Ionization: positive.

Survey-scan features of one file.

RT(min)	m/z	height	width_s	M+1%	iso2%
15.14	461.387	7.7e1	6	-	-
15.14	674.650	7.5e1	9	-	-
15.14	655.575	6.8e1	4	-	-
15.14	414.412	6.7e1	13	-	-
15.14	111.283	6.6e1	26	-	-
15.14	760.579	5.9e1	9	-	-
15.14	597.504	5.4e1	4	-	-
15.14	111.330	5.4e1	27	-	-
15.14	597.622	5.3e1	5	-	-
15.14	690.691	5.2e1	6	-	-
15.14	406.351	5.1e1	27	-	-
15.14	685.628	4.2e1	4	-	-
15.14	489.429	1.1e2	3	-	-
15.14	515.446	9.3e1	3	-	-
15.14	587.535	7.5e1	7	-	-
15.14	638.564	6.5e1	4	-	-
15.14	637.653	6.3e1	5	-	-
15.14	398.377	6.0e1	23	-	-
15.14	443.348	5.8e1	5	-	-
15.14	675.665	4.7e1	5	-	-
15.14	339.276	4.4e1	8	-	-
15.15	465.426	1.4e2	5	-	-
15.15	453.424	1.3e2	10	-	-
15.15	598.520	1.2e2	5	-	-
15.15	501.424	1.1e2	18	-	-
15.15	441.419	1.0e2	11	-	-
15.15	613.558	6.7e1	8	-	-
15.15	443.452	5.5e1	10	-	-
15.15	700.668	5.0e1	6	-	-
15.15	354.307	4.5e1	5	-	-
15.15	659.521	4.5e1	4	-	-
15.16	448.396	1.3e2	63	-	-
15.16	555.579	5.8e1	3	-	-
15.16	431.347	5.3e1	4	-	-
15.16	368.326	4.2e1	10	-	-
15.17	540.544	1.8e2	5	-	-
15.17	440.428	1.7e2	9	-	-
15.17	223.995	1.6e2	70	-	-
15.17	426.413	1.2e2	14	-	-
15.17	366.325	6.6e1	18	-	-
15.17	716.549	6.1e1	7	-	-
15.17	444.460	5.7e1	12	-	-
15.17	535.252	5.4e1	7	-	-
15.17	457.362	5.3e1	8	-	-
15.17	704.702	4.2e1	10	-	-
15.18	624.633	1.4e2	10	-	-
15.18	410.365	1.3e2	3	-	-
15.18	568.482	9.2e1	9	-	-
15.18	487.393	7.8e1	4	-	-
15.18	457.461	7.4e1	7	-	-
15.18	668.618	7.3e1	10	-	-
15.18	472.491	7.2e1	13	-	-
15.18	411.367	7.1e1	5	-	-
15.18	678.669	6.5e1	3	-	-
15.18	790.583	5.0e1	12	-	-
15.18	429.322	4.8e1	8	-	-
15.19	594.590	1.8e2	4	-	-
15.19	112.523	1.3e2	56	-	-
15.19	447.374	9.7e1	7	-	-
15.19	554.455	8.0e1	3	-	-
15.19	397.276	7.7e1	7	-	-
15.19	638.666	7.4e1	5	-	-
15.19	645.621	6.5e1	4	-	-
15.19	395.350	5.0e1	14	-	-
15.20	614.532	2.0e2	5	-	-
15.20	605.584	1.3e2	10	-	-
15.20	514.444	1.2e2	34	-	-
15.20	672.642	9.5e1	5	-	-
15.20	486.411	9.0e1	9	-	-
15.20	555.568	7.8e1	5	-	-
15.20	582.488	6.2e1	6	-	-
15.20	286.912	5.3e1	17	-	-
15.20	396.350	1.1e2	15	-	-
15.20	423.365	1.1e2	7	-	-
15.20	672.652	7.2e1	5	-	-
15.20	569.581	7.0e1	9	-	-
15.20	413.383	5.4e1	4	-	-
15.20	553.438	4.9e1	5	-	-
15.20	400.394	4.7e1	5	-	-
15.21	586.525	2.0e2	13	-	-
15.21	557.491	1.1e2	14	-	-
15.21	500.429	1.1e2	14	-	-
15.21	411.372	8.9e1	20	-	-
15.21	624.553	6.3e1	12	-	-
15.21	672.528	5.9e1	8	-	-
15.22	644.609	1.4e2	13	-	-
15.22	100.016	1.1e2	43	-	-
15.22	435.377	1.0e2	4	-	-
15.22	284.918	1.0e2	24	-	-
15.22	391.302	1.0e2	5	-	-
15.22	445.350	9.5e1	8	-	-
15.22	433.361	9.2e1	9	-	-
15.22	446.371	9.1e1	5	-	-
15.22	670.619	8.9e1	11	49	-
15.22	601.540	8.6e1	5	-	-
15.22	651.665	6.0e1	6	-	-
15.22	146.988	5.9e1	15	-	-
15.22	494.813	5.1e1	10	-	-
15.22	256.267	4.9e1	5	-	-
15.22	453.790	4.9e1	9	-	-
